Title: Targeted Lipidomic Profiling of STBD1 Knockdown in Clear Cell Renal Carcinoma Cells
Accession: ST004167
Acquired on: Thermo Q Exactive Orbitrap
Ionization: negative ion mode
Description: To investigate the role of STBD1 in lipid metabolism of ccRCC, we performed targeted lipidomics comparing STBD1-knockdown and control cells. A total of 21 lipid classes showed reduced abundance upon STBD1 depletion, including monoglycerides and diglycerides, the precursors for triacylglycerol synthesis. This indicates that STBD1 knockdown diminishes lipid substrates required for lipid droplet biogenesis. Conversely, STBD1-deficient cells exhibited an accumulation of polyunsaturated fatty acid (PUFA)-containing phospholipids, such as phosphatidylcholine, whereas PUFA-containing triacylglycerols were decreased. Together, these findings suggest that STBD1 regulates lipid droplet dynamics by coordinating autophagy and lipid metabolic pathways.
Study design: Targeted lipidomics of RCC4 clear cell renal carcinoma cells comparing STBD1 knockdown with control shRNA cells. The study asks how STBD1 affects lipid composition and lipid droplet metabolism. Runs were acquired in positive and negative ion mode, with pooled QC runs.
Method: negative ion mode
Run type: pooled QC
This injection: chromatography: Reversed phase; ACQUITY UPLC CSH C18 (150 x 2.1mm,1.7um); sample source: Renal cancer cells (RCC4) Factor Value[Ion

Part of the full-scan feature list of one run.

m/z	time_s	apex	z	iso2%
213.0766	612	2.0e4	-	-
253.1445	612	1.8e4	-	-
912.5358	614	1.7e5	1	-
730.5751	614	1.0e5	1	-
1331.8162	614	8.0e4	-	-
704.5237	614	7.1e4	1	-
974.5034	614	4.4e4	-	-
1049.5130	614	4.2e4	-	-
1522.1582	614	3.8e4	-	-
904.5724	614	3.1e4	-	-
861.5404	614	2.7e4	-	-
306.9195	614	1.9e4	-	-
493.2423	614	1.8e4	-	-
227.1651	614	1.7e4	-	-
1116.4952	614	1.7e4	1	-
780.5680	615	1.8e5	1	42
1176.7627	615	1.5e5	1	-
994.5596	615	1.5e5	1	24
792.5543	615	1.2e5	1	-
848.5554	615	1.1e5	1	38
1100.2731	615	9.3e4	1	-
1062.5465	615	7.1e4	1	-
916.5430	615	6.5e4	1	53
984.5299	615	4.9e4	1	-
1056.5302	615	4.2e4	-	-
988.5428	615	4.0e4	1	-
920.5547	615	3.6e4	-	-
1130.5343	615	3.5e4	-	-
842.5638	615	3.0e4	-	-
860.5456	615	2.1e4	-	-
884.5999	617	1.5e5	1	-
1237.8143	617	1.3e5	1	-
742.5024	617	8.9e4	1	-
952.5866	617	6.4e4	1	-
908.5992	617	5.5e4	1	-
870.5635	617	5.4e4	1	-
875.5725	617	3.7e4	-	-
1536.1954	617	3.2e4	1	-
976.5845	617	2.8e4	-	-
243.1236	617	2.2e4	-	-
738.5448	619	1.2e5	-	-
904.5308	619	1.1e5	-	-
801.5738	619	9.4e4	-	-
786.6109	619	7.6e4	-	-
870.6236	619	6.3e4	-	-
1150.7480	619	5.0e4	-	-
972.5186	619	4.8e4	-	-
1478.9090	619	4.2e4	-	-
826.5135	619	3.4e4	-	-
225.1129	619	3.3e4	-	-
1020.5758	619	2.7e4	-	-
942.5520	619	1.6e4	-	-
1446.1298	620	8.5e4	1	50
301.1664	620	7.4e4	-	-
866.5151	620	6.9e4	1	-
808.5898	620	2.8e4	-	-
255.1965	620	2.2e4	-	-
758.4878	622	1.6e5	1	31
1402.0660	622	1.3e5	1	33
1452.8948	622	1.2e5	1	-
785.5071	622	1.2e5	1	-
830.4881	622	1.2e5	1	-
826.4750	622	9.1e4	1	44
898.4748	622	8.5e4	1	-
1424.0468	622	8.1e4	1	-
655.3514	622	7.5e4	-	-
824.5441	622	7.5e4	1	-
972.4770	622	6.6e4	1	-
699.5276	622	5.5e4	-	-
966.4617	622	5.5e4	-	-
221.8422	622	4.6e4	-	-
656.2593	622	3.9e4	-	-
344.1358	622	3.3e4	-	-
1523.1631	622	3.2e4	-	-
820.4860	622	2.9e4	-	-
845.4525	622	2.9e4	-	-
387.2391	622	2.2e4	-	-
281.2491	622	2.1e4	-	-
808.5034	623	1.3e5	1	36
1502.0910	623	1.1e5	1	-
1474.0616	623	1.0e5	1	56
880.5010	623	7.3e4	1	-
1429.0836	623	6.6e4	-	-
876.4905	623	6.2e4	1	-
948.4892	623	6.1e4	1	-
850.4691	623	6.0e4	-	-
800.4548	623	5.9e4	-	-
421.2268	623	5.4e4	-	-
1542.0508	623	4.9e4	1	-
751.6569	623	4.7e4	-	-
895.4675	623	4.6e4	1	-
1275.8298	623	4.6e4	-	-
381.2801	623	4.5e4	-	-
894.4628	623	4.5e4	-	-
1496.1420	623	4.3e4	1	-
338.1976	623	4.3e4	-	-
749.4337	623	4.2e4	-	-
959.4435	623	3.7e4	-	-
870.4984	623	3.4e4	-	-
275.8796	623	3.1e4	-	-
848.5176	623	3.0e4	-	-
1526.0868	623	2.9e4	-	-
814.5108	623	2.9e4	-	-
239.2091	623	2.9e4	-	-
1473.1446	623	2.8e4	-	-
890.5922	623	2.8e4	-	-
228.1602	623	2.7e4	-	-
740.5519	623	2.6e4	-	-
853.4926	623	2.6e4	-	-
856.5012	623	2.5e4	-	-
1505.1033	623	2.2e4	-	-
906.6228	623	2.2e4	-	-
1565.1331	623	2.2e4	-	-
1034.4487	623	2.0e4	-	-
763.5247	623	1.9e4	-	-
206.9421	623	1.4e4	-	-
954.5069	625	1.7e5	1	-
835.5235	625	9.4e4	-	-
1478.0941	625	8.3e4	1	66
988.6955	625	8.3e4	1	-
834.5181	625	7.4e4	-	-
265.1481	625	6.4e4	-	-
1022.4935	625	6.1e4	1	-
1500.0778	625	5.4e4	1	-
339.2332	625	4.8e4	-	-
902.5026	625	4.3e4	1	-
1428.0799	625	4.1e4	-	-
944.4780	625	3.8e4	-	-
1530.1113	625	3.7e4	-	-
892.5294	625	3.0e4	-	-
1016.4761	625	3.0e4	-	-
943.6274	625	2.8e4	-	-
259.3489	625	2.4e4	-	-
971.4956	625	2.1e4	-	-
257.2124	625	1.9e4	-	-
213.0150	625	1.7e4	-	-
227.0924	625	1.7e4	-	-
962.6790	627	1.9e5	-	-
862.5198	627	1.8e5	1	18
934.6554	627	1.1e5	1	-
930.5066	627	9.9e4	1	41
784.4998	627	7.5e4	-	-
229.8740	627	5.9e4	-	-
1040.4656	627	3.2e4	-	-
289.8858	627	2.7e4	-	-
362.8754	627	2.0e4	-	-
629.4814	628	1.2e5	-	-
1249.8155	628	9.6e4	-	-
790.5637	628	8.1e4	1	-
976.6278	628	4.0e4	-	-
998.4927	628	3.5e4	-	-
852.4857	628	3.3e4	-	-
744.5164	628	3.3e4	-	-
924.4917	628	2.9e4	-	-
452.9234	628	2.9e4	-	-
279.8566	628	2.4e4	-	-
921.4818	628	2.2e4	-	-
974.4954	630	4.0e4	-	-
230.9557	630	2.6e4	-	-
335.8912	630	2.4e4	-	-
229.1079	630	1.6e4	-	-
803.6297	631	1.9e5	1	-
838.5191	631	1.7e5	1	17
906.5091	631	8.2e4	1	-
797.5665	631	5.5e4	-	-
210.9493	631	2.8e4	-	-
942.5670	633	1.8e5	1	-
1010.5530	633	8.6e4	1	-
655.4972	633	8.5e4	-	-
248.9622	633	5.6e4	-	-
798.5633	633	4.9e4	-	-
1082.6978	633	4.8e4	-	-
871.6217	633	4.3e4	-	-
1078.5399	633	3.6e4	-	-
936.5504	633	2.4e4	-	-
888.5346	635	1.1e5	1	-
988.6930	635	7.6e4	-	-
588.5130	635	6.6e4	-	-
956.5228	635	5.0e4	-	-
1490.1519	635	3.0e4	1	-
1662.1875	635	2.8e4	1	-
239.1288	635	2.4e4	-	-
846.5617	636	1.2e5	1	-
239.9491	636	6.2e4	-	-
802.5981	636	5.8e4	-	-
1540.1672	636	5.2e4	1	-
914.5516	636	4.8e4	1	-
1566.1861	636	3.2e4	1	-
201.0765	636	3.1e4	-	-
1608.1553	636	3.0e4	-	-
248.8102	636	2.8e4	-	-
249.1380	636	2.6e4	-	-
341.2699	636	2.3e4	-	-
205.9879	636	2.2e4	-	-
1488.1392	636	2.0e4	-	-
206.9723	638	1.5e5	-	-
832.6906	638	1.3e5	1	-
1646.2309	638	8.1e4	1	-
946.5867	638	5.4e4	1	42
1594.2028	638	5.1e4	1	46
1514.1530	638	4.7e4	1	78
832.5032	638	4.3e4	1	-
248.9854	638	4.0e4	-	-
1678.1674	638	2.8e4	1	-
1582.1478	638	2.8e4	-	-
980.5392	638	2.7e4	-	-
1023.5353	638	2.4e4	-	-
810.6039	638	2.4e4	-	-
285.9088	638	2.4e4	-	-
241.9462	638	2.3e4	-	-
991.6360	638	2.3e4	-	-
960.6701	638	2.2e4	-	-
253.1444	638	2.0e4	-	-
269.1760	638	2.0e4	-	-
270.2155	638	1.8e4	-	-
849.5978	640	1.6e5	1	24
1688.2014	640	1.4e5	1	46
773.5900	640	1.3e5	1	-
917.5832	640	8.5e4	1	19
884.5690	640	7.8e4	1	-
916.5787	640	6.6e4	-	-
923.6478	640	6.1e4	-	-
862.5586	640	5.7e4	1	-
1756.1903	640	5.7e4	1	-
1715.2226	640	4.7e4	-	-
1014.5742	640	3.5e4	1	-
208.2808	640	3.3e4	-	-
1159.5113	640	2.5e4	-	-
807.7561	640	2.2e4	-	-
225.9599	640	2.1e4	-	-
233.1545	640	2.0e4	-	-
829.6457	641	1.5e5	1	21
962.5653	641	1.1e5	1	24
836.5424	641	1.1e5	-	-
239.9028	641	8.3e4	-	-
1030.5523	641	7.8e4	1	-
738.5454	641	7.4e4	1	-
361.1635	641	7.4e4	-	-
848.5959	641	7.0e4	-	-
221.0244	641	5.4e4	-	-
1164.7617	641	5.2e4	-	-
846.6006	641	4.3e4	-	-
1091.5213	641	3.3e4	-	-
306.9378	641	2.8e4	-	-
905.6126	641	2.6e4	-	-
988.5810	641	1.7e4	-	-
994.5987	643	1.7e5	1	-
958.5534	643	1.2e5	1	51
1104.5574	643	1.1e5	1	-
1098.5402	643	5.9e4	-	-
897.6343	643	3.0e4	-	-
299.9609	643	2.6e4	-	-
1056.5699	643	2.4e4	-	-
379.2689	643	2.0e4	-	-
873.5673	643	2.0e4	-	-
1162.5147	643	1.9e4	-	-
866.5883	643	1.8e4	-	-
866.6534	644	9.0e4	1	-
1026.5417	644	7.1e4	1	38
1062.5855	644	5.2e4	-	-
1172.5437	644	5.1e4	-	-
985.5713	644	4.9e4	1	-
1052.5508	644	3.0e4	1	-
227.0923	644	2.2e4	-	-
678.5291	646	1.2e5	1	-
564.5362	646	1.1e5	1	-
644.4631	646	8.5e4	-	-
646.4613	646	7.9e4	1	-
888.5750	646	6.9e4	1	-
870.5628	646	6.2e4	-	-
699.4311	646	5.6e4	-	-
649.5525	646	4.9e4	1	-
984.5646	646	4.1e4	-	-
1094.5290	646	4.0e4	1	42
1166.5263	646	2.9e4	-	-
1092.5299	646	2.2e4	-	-
784.5049	646	1.9e4	-	-
724.5197	648	1.2e5	1	-
256.9551	648	7.6e4	-	-
796.5448	648	6.1e4	-	-
452.9234	648	4.6e4	-	-
520.9104	648	3.0e4	-	-
446.9064	648	2.9e4	-	-
681.5112	648	2.7e4	-	-
996.6050	648	2.4e4	-	-
811.5280	648	2.4e4	-	-
1492.9240	649	1.1e5	-	-
854.5146	649	7.1e4	-	-
990.7107	649	6.6e4	-	-
767.6077	649	6.0e4	-	-
310.9313	649	3.5e4	-	-
931.6284	649	3.1e4	-	-
306.9194	649	3.0e4	-	-
1130.5723	649	2.2e4	-	-
493.2424	649	1.9e4	-	-
688.5640	649	1.7e4	-	-
804.6138	651	2.0e5	1	-
894.6290	651	9.7e4	-	-
257.1759	651	3.8e4	-	-
820.5483	653	2.0e5	1	-
914.6035	653	1.2e5	-	-
938.4888	653	9.9e4	1	-
754.6191	653	8.4e4	-	-
888.5356	653	7.2e4	-	-
1006.4761	653	4.7e4	-	-
688.5285	653	4.6e4	-	-
956.5211	653	3.4e4	-	-
1600.1513	653	2.9e4	1	-
491.3601	653	2.7e4	-	-
499.3643	653	1.7e4	-	-
874.5139	654	1.9e5	1	-
744.6259	654	1.8e5	-	-
231.9314	654	1.6e5	-	-
884.6388	654	1.6e5	1	24
870.5022	654	1.5e5	1	41
828.5188	654	9.8e4	-	-
1532.1624	654	9.4e4	1	52
1289.8460	654	9.1e4	1	-
844.4804	654	7.6e4	1	-
653.5487	654	7.4e4	-	-
662.5741	654	6.3e4	1	-
1648.0735	654	5.2e4	1	-
1498.1211	654	4.4e4	1	-
281.2490	654	4.2e4	-	-
1078.4752	654	3.9e4	-	-
1381.8555	654	3.9e4	-	-
890.6313	654	3.0e4	-	-
283.2645	654	2.9e4	-	-
1669.1415	654	2.2e4	-	-
237.1080	654	2.0e4	-	-
243.1238	654	1.7e4	-	-
782.5710	656	1.6e5	1	14
942.5009	656	1.2e5	1	-
1580.0844	656	1.2e5	1	41
626.5290	656	1.1e5	-	-
1516.1285	656	9.7e4	1	-
842.5301	656	9.6e4	1	-
743.5543	656	9.3e4	-	-
926.5221	656	6.8e4	1	-
831.6622	656	6.3e4	1	-
864.5091	656	5.7e4	1	-
897.5191	656	5.6e4	1	-
889.4794	656	5.5e4	-	-
1538.1146	656	5.4e4	1	-
1003.4694	656	5.0e4	1	-
896.5094	656	4.5e4	-	-
628.5266	656	4.4e4	-	-
858.5365	656	4.3e4	-	-
1093.7288	656	3.9e4	-	-
932.4960	656	3.8e4	-	-
1071.4570	656	3.5e4	-	-
213.0767	656	2.5e4	-	-
851.5570	656	2.4e4	-	-
1520.1028	656	2.4e4	-	-
855.5508	656	2.3e4	-	-
1016.5048	657	1.5e5	1	24
1002.7108	657	1.3e5	1	-
906.5469	657	1.1e5	1	-
740.5617	657	9.4e4	1	-
782.5321	657	8.6e4	1	-
974.5336	657	6.7e4	1	-
1010.4883	657	6.1e4	1	-
940.4876	657	4.7e4	-	-
807.5525	657	3.8e4	-	-
652.5443	657	2.9e4	-	-
964.4945	657	2.9e4	-	-
910.6160	657	2.7e4	-	-
1016.7264	657	2.7e4	-	-
952.6286	657	2.0e4	-	-
232.9314	657	1.9e4	-	-
1146.4607	657	1.7e4	-	-
229.1080	657	1.7e4	-	-
794.5715	659	1.9e5	1	-
920.6446	659	1.6e5	1	16
1399.8036	659	1.2e5	1	-
966.6346	659	7.7e4	1	-
805.6483	659	7.4e4	1	-
886.5793	659	4.3e4	-	-
965.5053	659	3.6e4	1	-
850.5196	659	3.1e4	-	-
890.5638	659	2.7e4	-	-
233.9303	659	1.8e4	-	-
489.2780	659	1.6e4	-	-
1084.4925	661	7.1e4	1	-
761.5798	661	6.8e4	-	-
1074.4630	661	2.6e4	-	-
918.5038	661	2.3e4	-	-
988.6287	661	2.3e4	-	-
377.2731	661	2.0e4	-	-
995.6025	661	1.7e4	-	-
1142.4505	661	1.5e4	-	-
895.6302	662	4.1e4	-	-
1152.4794	662	3.6e4	-	-
690.5455	662	2.8e4	-	-
1008.4745	662	2.4e4	-	-
1172.5470	662	1.7e4	-	-
328.1689	662	1.6e4	-	-
934.6553	662	1.5e4	-	-
958.5524	664	2.6e4	-	-
436.8777	664	2.5e4	-	-
